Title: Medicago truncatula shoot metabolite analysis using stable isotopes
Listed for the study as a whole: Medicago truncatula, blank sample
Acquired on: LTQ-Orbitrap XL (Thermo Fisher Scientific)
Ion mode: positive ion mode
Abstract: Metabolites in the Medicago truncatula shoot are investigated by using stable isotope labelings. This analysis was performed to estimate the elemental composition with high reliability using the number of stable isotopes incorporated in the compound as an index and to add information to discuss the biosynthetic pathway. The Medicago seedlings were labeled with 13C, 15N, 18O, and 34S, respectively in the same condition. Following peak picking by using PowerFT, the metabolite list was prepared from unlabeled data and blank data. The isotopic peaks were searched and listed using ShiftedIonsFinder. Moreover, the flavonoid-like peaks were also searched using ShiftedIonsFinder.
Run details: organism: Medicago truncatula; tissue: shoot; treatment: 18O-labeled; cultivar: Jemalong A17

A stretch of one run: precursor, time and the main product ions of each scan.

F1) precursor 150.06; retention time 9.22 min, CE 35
133.03	100
104.01	35
131.98	17
122.09	4
129.30	2
109.04	2
102.12	1
137.84	1
138.53	1
105.95	1

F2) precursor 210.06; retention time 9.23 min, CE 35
193.05	100
192.44	30
175.02	9
195.20	8
169.02	7
182.23	5
168.07	3
187.16	2
194.06	2
166.14	1
210.04	1
186.36	1

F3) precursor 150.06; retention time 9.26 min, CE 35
133.03	100
104.01	35
132.00	14
122.03	3
108.98	2
102.06	1
129.01	1

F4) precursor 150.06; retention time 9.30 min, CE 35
133.03	100
103.98	36
132.03	14
122.09	2
102.09	2
138.32	2
129.72	1
108.95	1

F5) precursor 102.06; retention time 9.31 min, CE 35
59.92	100
84.90	51
81.84	30
74.98	21
90.82	17
85.99	15
73.95	2
60.90	2

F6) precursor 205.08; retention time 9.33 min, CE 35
188.16	100
144.05	91
158.96	49
73.96	39
120.03	33
101.97	24
187.02	15
161.16	12
177.11	10
118.06	3
149.16	3
163.21	3
164.01	3
145.13	2
72.00	2
133.10	2
175.25	2
182.09	2
169.17	2
169.98	2
204.99	2
115.06	2
122.14	2
190.79	2
147.08	2
127.12	2
184.41	2
83.92	1

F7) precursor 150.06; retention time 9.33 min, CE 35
133.04	100
103.93	34
132.06	14
122.09	3
102.10	2
129.30	1
55.95	1
109.01	1
138.27	1

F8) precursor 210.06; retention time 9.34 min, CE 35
192.90	100
175.02	8
195.19	6
169.00	5
182.16	3
186.96	2
193.95	2
168.00	1

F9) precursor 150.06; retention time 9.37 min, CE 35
133.03	100
104.02	41
132.17	19
122.12	3
102.09	2
138.29	1
109.07	1
129.73	1
56.04	1

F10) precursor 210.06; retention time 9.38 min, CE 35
192.92	100
174.99	8
195.20	6
169.06	5
182.17	4
187.11	2
194.12	2
168.06	1

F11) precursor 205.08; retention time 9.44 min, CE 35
188.05	100
144.05	91
158.98	56
73.98	44
120.03	30
101.97	25
187.02	22
161.13	12
177.06	6
149.06	5
162.96	5
145.05	4
182.01	4
170.10	4
118.03	3
164.11	3
193.02	3
184.35	2
72.04	2
169.18	2
190.14	2
127.09	2
196.04	2
115.07	2
88.12	2
146.24	1
133.10	1
101.15	1

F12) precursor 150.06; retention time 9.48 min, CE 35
133.06	100
103.98	36
132.04	12
122.14	2
129.33	2
102.08	2
55.99	1
109.01	1
138.21	1

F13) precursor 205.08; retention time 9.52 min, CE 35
188.03	100
144.03	90
158.99	60
73.97	42
187.00	31
120.02	24
101.99	22
161.09	13
176.91	12
163.24	6
169.80	5
145.11	5
149.12	5
181.86	4
118.10	4
114.97	4
127.08	2
133.03	2
135.28	2
190.09	2
164.13	2
160.31	2
147.17	2
72.02	2
184.31	2
146.06	2
121.13	1
84.16	1

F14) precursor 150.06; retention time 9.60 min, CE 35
133.03	100
104.00	37
132.01	16
122.06	3
129.41	2
138.32	2
109.02	2
55.96	1
102.05	1

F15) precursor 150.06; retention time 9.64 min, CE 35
132.99	100
104.07	36
132.02	21
122.02	4
129.43	2
138.24	2
102.12	2
140.08	2
108.37	1
109.09	1
56.06	1

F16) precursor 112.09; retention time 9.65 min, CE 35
69.94	100
91.50	26
100.40	25
95.05	6
84.02	5
67.95	3
94.32	2
108.93	1
102.98	1
85.10	1

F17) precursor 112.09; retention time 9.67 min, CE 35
69.98	100
91.45	23
100.32	20
83.98	5
95.05	5
69.07	3
68.00	2
102.78	1
90.34	1

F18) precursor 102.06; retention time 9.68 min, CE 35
59.93	100
84.96	59
81.80	24
75.01	19
90.73	15
85.96	11
73.88	2
61.03	1

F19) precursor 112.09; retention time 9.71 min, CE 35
69.98	100
91.46	24
100.35	18
83.97	5
95.11	4
68.01	2
109.14	2
103.00	1

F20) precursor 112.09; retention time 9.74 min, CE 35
69.98	100
91.43	37
100.38	22
95.09	6
83.94	5
68.06	2
94.22	2
85.05	1
109.39	1

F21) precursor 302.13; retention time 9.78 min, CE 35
140.06	100
122.02	35
284.16	8
266.17	3
182.10	2
212.14	2
124.07	1

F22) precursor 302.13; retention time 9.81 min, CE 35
140.09	100
122.12	34
284.26	6
266.15	3
212.12	3
182.23	1
124.19	1

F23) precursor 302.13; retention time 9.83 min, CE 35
140.08	100
122.08	34
284.20	6
266.15	3
124.07	2
212.12	1
182.06	1

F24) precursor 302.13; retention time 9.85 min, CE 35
141.07	100
140.06	95
158.21	61
122.07	38
123.12	35
285.23	13
267.26	5
213.20	3
183.15	2
124.02	2
182.12	2
125.20	1
207.21	1
212.31	1

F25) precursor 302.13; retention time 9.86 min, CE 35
140.07	100
122.03	35
284.21	6
266.20	3
182.11	2
212.22	1

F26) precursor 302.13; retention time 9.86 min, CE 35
158.14	100
141.08	92
140.10	85
123.08	35
122.07	30
285.16	12
267.32	5
213.20	3
256.99	2
183.09	1
243.15	1
124.17	1
207.20	1

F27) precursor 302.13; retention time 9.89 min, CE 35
140.08	100
122.09	34
284.23	6
266.21	2
212.27	2
181.98	2
124.17	1

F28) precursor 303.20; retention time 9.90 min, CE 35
158.13	100
140.11	6
141.09	6
285.15	3
122.04	3
123.06	2
222.12	1

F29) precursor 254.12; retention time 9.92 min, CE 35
236.74	100
219.05	8
163.05	6
188.13	4
218.36	3
206.14	2

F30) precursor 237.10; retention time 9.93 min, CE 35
219.04	100
162.95	87
190.97	34
227.36	28
145.02	19
209.15	18
218.42	16
228.14	13
201.08	13
220.05	11
207.10	10
169.12	8
189.03	7
179.07	7
86.03	7
221.12	7
217.01	7
126.97	7
132.89	7
177.11	7
208.30	6
196.03	6
174.06	5
193.17	5
194.27	4
87.13	4
195.25	4
192.05	4
